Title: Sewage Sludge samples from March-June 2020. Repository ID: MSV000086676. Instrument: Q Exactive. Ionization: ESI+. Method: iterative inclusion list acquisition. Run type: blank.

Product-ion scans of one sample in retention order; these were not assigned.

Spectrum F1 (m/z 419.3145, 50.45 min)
#mass,Abund
71.086,100
149.023,73
57.071,59
85.102,52

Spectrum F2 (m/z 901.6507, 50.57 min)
#mass,Abund
469.328,100
455.312,87
441.296,56
483.345,50
681.371,7
238.997,7
177.212,6
307.271,6
600.474,6
168.081,6

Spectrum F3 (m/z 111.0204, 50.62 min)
#mass,Abund
97.010,100
88.005,55
106.015,14

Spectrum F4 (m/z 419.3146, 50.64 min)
#mass,Abund
71.086,100
149.023,82
57.071,62
85.102,55
127.148,5

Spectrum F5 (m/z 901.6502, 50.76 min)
#mass,Abund
469.327,100
455.312,87
483.342,58
441.298,46
681.250,7

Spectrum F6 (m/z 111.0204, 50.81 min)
#mass,Abund
97.010,100
88.005,35
106.015,23

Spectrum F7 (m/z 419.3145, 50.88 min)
#mass,Abund
71.086,100
149.023,92
57.071,65
85.102,53
127.148,4

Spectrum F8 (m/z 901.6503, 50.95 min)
#mass,Abund
455.312,100
469.328,94
483.345,55
441.298,42
681.394,7
259.313,5
146.893,5

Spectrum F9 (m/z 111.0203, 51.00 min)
#mass,Abund
97.010,100
88.005,51
106.015,25
111.021,4

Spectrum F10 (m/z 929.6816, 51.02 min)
#mass,Abund
483.343,100
469.328,84
329.172,12
511.371,6
681.373,6
873.040,5
436.059,5

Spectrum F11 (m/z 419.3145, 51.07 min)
#mass,Abund
71.086,100
149.023,98
57.071,62
85.102,52
127.148,4

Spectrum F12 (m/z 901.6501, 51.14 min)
#mass,Abund
455.313,100
469.328,96
483.343,31
441.295,26
834.560,5
329.174,5
144.055,5
269.180,4
107.953,4

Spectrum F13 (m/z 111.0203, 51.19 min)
#mass,Abund
97.010,100
88.005,52
106.015,18

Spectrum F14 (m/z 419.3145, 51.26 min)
#mass,Abund
149.023,100
71.086,86
57.071,50
85.102,45

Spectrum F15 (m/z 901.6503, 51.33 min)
#mass,Abund
455.312,100
469.327,85
483.345,16
441.297,8
329.172,6
92.014,4

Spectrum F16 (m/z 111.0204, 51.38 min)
#mass,Abund
97.010,100
88.005,53
106.015,15

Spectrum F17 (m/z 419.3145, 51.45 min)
#mass,Abund
149.023,100
71.086,82
57.071,50
85.102,40

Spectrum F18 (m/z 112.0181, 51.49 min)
#mass,Abund
98.008,100
89.002,60
107.013,15

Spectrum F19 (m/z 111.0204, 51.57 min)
#mass,Abund
97.010,100
88.005,60
106.015,20
79.000,5
111.021,5

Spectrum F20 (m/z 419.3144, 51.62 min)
#mass,Abund
149.023,100
71.086,79
57.071,50
85.102,40
167.034,5
127.148,4

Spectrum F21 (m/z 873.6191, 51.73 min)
#mass,Abund
455.312,100
441.297,81
469.323,27
427.282,16
681.338,13
635.206,7
283.266,6
243.956,6
84.924,5
80.009,5

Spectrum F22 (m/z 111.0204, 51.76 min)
#mass,Abund
97.010,100
88.005,50
106.015,16

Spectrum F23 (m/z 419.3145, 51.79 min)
#mass,Abund
149.023,100
71.086,77
57.071,47
85.102,34
127.148,4

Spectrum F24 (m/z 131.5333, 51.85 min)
#mass,Abund
97.010,100
121.966,99
62.930,69
88.005,50
106.015,12
115.964,12
60.045,7
60.970,5

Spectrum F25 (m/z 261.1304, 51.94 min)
#mass,Abund
261.131,100
170.349,10
92.011,10
170.283,10
75.707,9
203.431,8
64.755,8
58.300,7
68.001,6
51.085,5

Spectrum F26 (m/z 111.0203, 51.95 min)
#mass,Abund
97.010,100
88.005,48
106.015,18

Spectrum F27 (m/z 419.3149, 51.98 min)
#mass,Abund
149.023,100
71.086,68
57.071,45
85.102,30

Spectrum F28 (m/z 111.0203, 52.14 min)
#mass,Abund
97.010,100
88.005,51
106.015,17

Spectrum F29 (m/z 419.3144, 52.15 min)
#mass,Abund
149.023,100
71.086,67
57.071,45
85.102,35

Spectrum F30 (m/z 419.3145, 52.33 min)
#mass,Abund
149.023,100
71.086,67
57.071,35
85.102,31

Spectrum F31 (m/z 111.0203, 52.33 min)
#mass,Abund
97.010,100
88.005,54
106.015,21

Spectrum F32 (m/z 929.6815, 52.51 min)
#mass,Abund
483.343,100
469.328,92
497.358,11
455.310,8
681.409,7
496.328,6
496.977,6
571.146,6
846.479,5
329.172,5

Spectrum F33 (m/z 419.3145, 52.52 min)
#mass,Abund
149.023,100
71.086,68
57.071,44
85.102,33

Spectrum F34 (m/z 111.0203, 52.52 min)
#mass,Abund
97.010,100
88.005,44
106.015,20
111.021,4

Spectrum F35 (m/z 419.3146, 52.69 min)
#mass,Abund
149.023,100
71.086,65
57.071,37
85.102,35

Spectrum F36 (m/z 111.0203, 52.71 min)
#mass,Abund
97.010,100
88.005,58
106.015,17

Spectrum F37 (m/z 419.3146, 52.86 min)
#mass,Abund
149.023,100
71.086,68
57.071,40
85.102,28
92.012,4

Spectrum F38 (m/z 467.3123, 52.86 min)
#mass,Abund
467.311,100
92.012,21
329.172,15
352.237,8
151.819,7
51.924,6
84.035,6

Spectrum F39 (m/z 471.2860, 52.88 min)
#mass,Abund
471.283,100
92.011,71
295.212,26
439.292,25
400.885,25
340.806,25
454.325,23
261.872,23
115.930,22
101.060,21

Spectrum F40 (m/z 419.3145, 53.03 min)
#mass,Abund
149.023,100
71.086,58
57.071,34
85.102,30
167.034,5

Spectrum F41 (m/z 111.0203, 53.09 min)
#mass,Abund
97.010,100
88.005,60
106.015,17

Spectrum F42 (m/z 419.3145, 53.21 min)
#mass,Abund
149.023,100
71.086,79
57.071,45
85.102,42
167.035,4

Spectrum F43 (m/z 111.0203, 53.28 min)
#mass,Abund
97.010,100
88.005,52
106.015,20

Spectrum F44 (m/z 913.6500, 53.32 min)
#mass,Abund
469.328,100
467.312,92
681.353,10
329.173,9
680.852,8
190.179,7
523.023,6
428.297,6
402.359,6
133.112,6

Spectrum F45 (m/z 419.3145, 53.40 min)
#mass,Abund
149.023,100
71.086,77
57.071,51
85.102,48
337.160,5
176.032,5
95.076,4

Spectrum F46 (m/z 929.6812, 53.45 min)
#mass,Abund
469.327,100
483.343,99
92.011,13
536.175,5
443.123,5
681.413,5
366.109,5
184.042,5
151.040,5
91.904,4

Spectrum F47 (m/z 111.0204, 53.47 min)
#mass,Abund
97.010,100
88.005,60
106.015,17
92.011,4

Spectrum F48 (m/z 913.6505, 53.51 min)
#mass,Abund
469.328,100
467.313,96
92.012,12
681.376,12
329.172,11
373.167,7
107.062,7
351.208,7
206.095,7

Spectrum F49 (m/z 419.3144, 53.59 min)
#mass,Abund
149.023,100
71.086,75
57.071,52
85.102,37
160.127,5

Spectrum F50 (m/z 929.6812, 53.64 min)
#mass,Abund
469.329,100
483.345,92
92.013,13
329.173,8
228.232,6
417.914,5
338.976,5
176.164,5
464.524,5
119.078,5

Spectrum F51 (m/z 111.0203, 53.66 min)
#mass,Abund
97.010,100
88.005,53
106.015,16
111.021,4

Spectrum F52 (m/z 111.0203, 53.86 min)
#mass,Abund
97.010,100
88.005,57
106.015,17

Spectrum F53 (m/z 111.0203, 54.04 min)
#mass,Abund
97.010,100
88.005,50
106.015,16

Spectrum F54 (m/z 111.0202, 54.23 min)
#mass,Abund
97.010,100
88.005,53
106.015,16

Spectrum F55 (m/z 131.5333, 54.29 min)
#mass,Abund
97.010,100
121.966,67
62.930,58
88.005,34
106.015,16
115.964,13
64.938,6
109.020,6
53.996,4

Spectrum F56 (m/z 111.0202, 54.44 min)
#mass,Abund
97.010,100
88.005,46
106.015,16

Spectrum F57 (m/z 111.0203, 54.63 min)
#mass,Abund
97.010,100
88.005,46
106.015,12

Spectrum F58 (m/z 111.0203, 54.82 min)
#mass,Abund
97.010,100
88.005,50
106.015,15

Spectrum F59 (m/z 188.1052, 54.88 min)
#mass,Abund
188.106,100
147.079,57
65.027,39
106.053,23
147.066,16
165.090,11
139.050,6
162.090,5
173.082,5
165.077,4

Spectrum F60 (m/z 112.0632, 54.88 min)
#mass,Abund
70.053,100
112.063,50
71.037,38
55.019,5

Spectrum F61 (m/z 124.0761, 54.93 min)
#mass,Abund
83.056,100
82.053,55
83.050,15

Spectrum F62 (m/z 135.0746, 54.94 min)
#mass,Abund
94.053,100
93.045,98
84.032,11

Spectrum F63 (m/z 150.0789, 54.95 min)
#mass,Abund
67.030,100
68.033,64
68.027,14

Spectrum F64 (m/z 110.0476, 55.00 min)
#mass,Abund
56.014,100
69.045,91
69.021,63
83.061,45
81.045,39
93.045,31
92.013,27
